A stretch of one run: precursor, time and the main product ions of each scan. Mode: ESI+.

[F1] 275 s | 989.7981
mz & RA \\
84.0816 & 257 \\
114.0909 & 437 \\
115.0951 & 370 \\
120.0803 & 637 \\
129.1025 & 999 \\
142.0877 & 346 \\
157.0953 & 267 \\
159.0899 & 486 \\
187.0688 & 257 \\
187.1392 & 246 \\
257.1142 & 486 \\
258.1187 & 273 \\
270.1829 & 248 \\
286.1385 & 262 \\
300.1526 & 554 \\
328.1168 & 251 \\
328.1504 & 772 \\
357.2093 & 297 \\
374.1373 & 251 \\
433.1966 & 248 \\
659.3456 & 292 \\
956.4897 & 243 \\

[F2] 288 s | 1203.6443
mz & RA \\
110.0739 & 204 \\
120.0798 & 206 \\
126.0580 & 239 \\
136.0766 & 127 \\
138.0543 & 857 \\
144.0662 & 221 \\
168.0648 & 366 \\
169.0709 & 126 \\
169.1330 & 127 \\
183.1140 & 125 \\
186.0772 & 317 \\
187.0751 & 145 \\
204.0881 & 999 \\
292.1036 & 128 \\
314.2253 & 141 \\
366.1407 & 604 \\
367.1430 & 146 \\
512.1962 & 240 \\
528.1942 & 143 \\
569.2267 & 114 \\
598.2792 & 125 \\
683.2978 & 160 \\

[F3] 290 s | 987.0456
mz & RA \\
110.0710 & 180 \\
117.0567 & 182 \\
120.0793 & 415 \\
126.0543 & 274 \\
129.1022 & 253 \\
136.0729 & 300 \\
138.0557 & 954 \\
159.0903 & 304 \\
168.0652 & 353 \\
186.0756 & 285 \\
201.1193 & 201 \\
204.0866 & 999 \\
216.1304 & 176 \\
242.1485 & 176 \\
244.9063 & 161 \\
274.0931 & 173 \\
328.1479 & 203 \\
366.1382 & 597 \\
468.2092 & 190 \\
512.1942 & 218 \\
642.2804 & 154 \\
837.7316 & 165 \\

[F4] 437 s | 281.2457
mz & RA \\
115.0524 & 81 \\
121.0294 & 176 \\
122.0294 & 75 \\
122.0968 & 97 \\
129.8725 & 77 \\
141.0685 & 87 \\
149.0245 & 999 \\
150.0374 & 98 \\
151.0320 & 88 \\
158.1071 & 88 \\
161.1033 & 110 \\
167.0307 & 78 \\
174.8979 & 87 \\
177.1582 & 78 \\
189.8720 & 92 \\
191.1865 & 81 \\
195.1206 & 91 \\
204.8521 & 75 \\
206.8915 & 92 \\
208.8863 & 174 \\
224.9003 & 83 \\
225.8941 & 91 \\

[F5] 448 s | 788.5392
mz & RA \\
111.1186 & 47 \\
113.1309 & 50 \\
123.0770 & 51 \\
125.0017 & 46 \\
148.9870 & 53 \\
184.0741 & 999 \\
185.0867 & 48 \\
297.0832 & 47 \\
335.2030 & 49 \\
343.2208 & 69 \\
499.0497 & 49 \\
592.6194 & 52 \\
603.5308 & 214 \\
604.5341 & 112 \\
605.5546 & 87 \\
606.5543 & 62 \\
606.5699 & 48 \\
610.3552 & 47 \\
659.7031 & 48 \\
663.0670 & 53 \\
718.6702 & 53 \\
786.5952 & 59 \\

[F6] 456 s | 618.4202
mz & RA \\
80.8707 & 281 \\
89.0627 & 321 \\
117.0267 & 258 \\
147.0810 & 266 \\
161.0781 & 262 \\
165.0901 & 389 \\
205.1073 & 452 \\
209.1172 & 400 \\
247.2036 & 999 \\
248.2101 & 392 \\
273.2193 & 325 \\
291.2327 & 706 \\
309.9550 & 270 \\
354.9434 & 305 \\
371.9684 & 301 \\
403.7663 & 285 \\
413.9736 & 345 \\
447.2589 & 290 \\
477.9899 & 317 \\
517.3955 & 278 \\
540.0058 & 674 \\
558.0187 & 365 \\

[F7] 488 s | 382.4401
mz & RA \\
75.8923 & 43 \\
123.0768 & 61 \\
165.0990 & 38 \\
169.0016 & 45 \\
169.1127 & 45 \\
169.8814 & 46 \\
169.9643 & 52 \\
193.1207 & 49 \\
203.0208 & 38 \\
211.1387 & 47 \\
214.2514 & 126 \\
215.2574 & 56 \\
238.2423 & 38 \\
258.1973 & 45 \\
276.8111 & 42 \\
278.0826 & 41 \\
295.1362 & 39 \\
313.9603 & 41 \\
322.1819 & 41 \\
328.8166 & 41 \\
339.6791 & 55 \\
382.4391 & 999 \\

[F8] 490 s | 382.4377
mz & RA \\
118.0719 & 105 \\
118.9787 & 112 \\
123.1209 & 122 \\
125.0007 & 103 \\
151.1516 & 132 \\
151.9837 & 112 \\
170.9974 & 99 \\
176.8803 & 114 \\
184.0690 & 195 \\
189.0922 & 114 \\
203.1116 & 126 \\
213.0554 & 116 \\
214.2587 & 181 \\
237.2429 & 126 \\
242.2847 & 114 \\
264.2644 & 107 \\
297.2541 & 126 \\
329.8161 & 135 \\
331.8698 & 118 \\
343.2571 & 99 \\
349.3758 & 143 \\
382.4386 & 999 \\

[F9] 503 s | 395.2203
mz & RA \\
116.9721 & 498 \\
118.9793 & 250 \\
130.9997 & 414 \\
142.9994 & 240 \\
145.0161 & 216 \\
158.9966 & 246 \\
170.9944 & 516 \\
173.0111 & 358 \\
174.9906 & 999 \\
176.9868 & 271 \\
177.0067 & 348 \\
181.0508 & 259 \\
185.0100 & 200 \\
189.0078 & 515 \\
191.0008 & 369 \\
191.0197 & 319 \\
199.0016 & 252 \\
199.0243 & 226 \\
203.0247 & 239 \\
205.0147 & 199 \\
309.1303 & 236 \\
313.1647 & 198 \\

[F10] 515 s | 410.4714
mz & RA \\
109.1016 & 116 \\
125.0030 & 104 \\
147.1171 & 96 \\
155.9798 & 96 \\
157.0107 & 96 \\
170.9928 & 110 \\
174.9909 & 162 \\
181.0557 & 100 \\
184.0742 & 461 \\
186.2194 & 99 \\
188.0904 & 113 \\
190.0146 & 104 \\
197.0109 & 96 \\
198.9993 & 102 \\
214.2517 & 135 \\
215.2547 & 96 \\
228.9007 & 96 \\
242.2817 & 133 \\
264.2714 & 254 \\
271.1749 & 113 \\
323.1570 & 121 \\
410.4716 & 999 \\

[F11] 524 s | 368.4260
mz & RA \\
82.9448 & 107 \\
95.0817 & 129 \\
107.0861 & 143 \\
123.0789 & 162 \\
143.0003 & 93 \\
146.9699 & 122 \\
149.0206 & 96 \\
173.0099 & 86 \\
174.9896 & 93 \\
176.9806 & 91 \\
181.0847 & 88 \\
182.0489 & 96 \\
183.1772 & 102 \\
184.0702 & 179 \\
184.8918 & 148 \\
190.9966 & 103 \\
227.0724 & 117 \\
269.9189 & 83 \\
283.0837 & 83 \\
318.2900 & 95 \\
359.2383 & 102 \\
368.4241 & 999 \\

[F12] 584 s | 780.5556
mz & RA \\
68.9267 & 146 \\
87.0425 & 999 \\
88.0494 & 184 \\
99.0792 & 268 \\
115.0722 & 222 \\
117.0938 & 249 \\
145.0841 & 270 \\
146.9814 & 327 \\
168.0624 & 152 \\
175.1337 & 230 \\
200.1197 & 237 \\
203.1283 & 332 \\
216.9276 & 192 \\
233.1741 & 194 \\
234.1797 & 205 \\
293.3054 & 150 \\
301.2155 & 141 \\
358.3125 & 171 \\
506.6940 & 171 \\
577.5189 & 258 \\
598.5484 & 199 \\
722.5458 & 258 \\

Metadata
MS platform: maXis
Study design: Untargeted LC-MS metabolomics of human breast milk samples to detect maternal drugs and dietary compounds in milk. The runs are milk samples from mothers plus blanks; there is no experimental group design.
Run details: method: RPLC positive mode, maXis impact HD; run type: blank
Data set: human breast milk metabolomics (positive mode)
Keywords: breast milk, prenatal, drugs
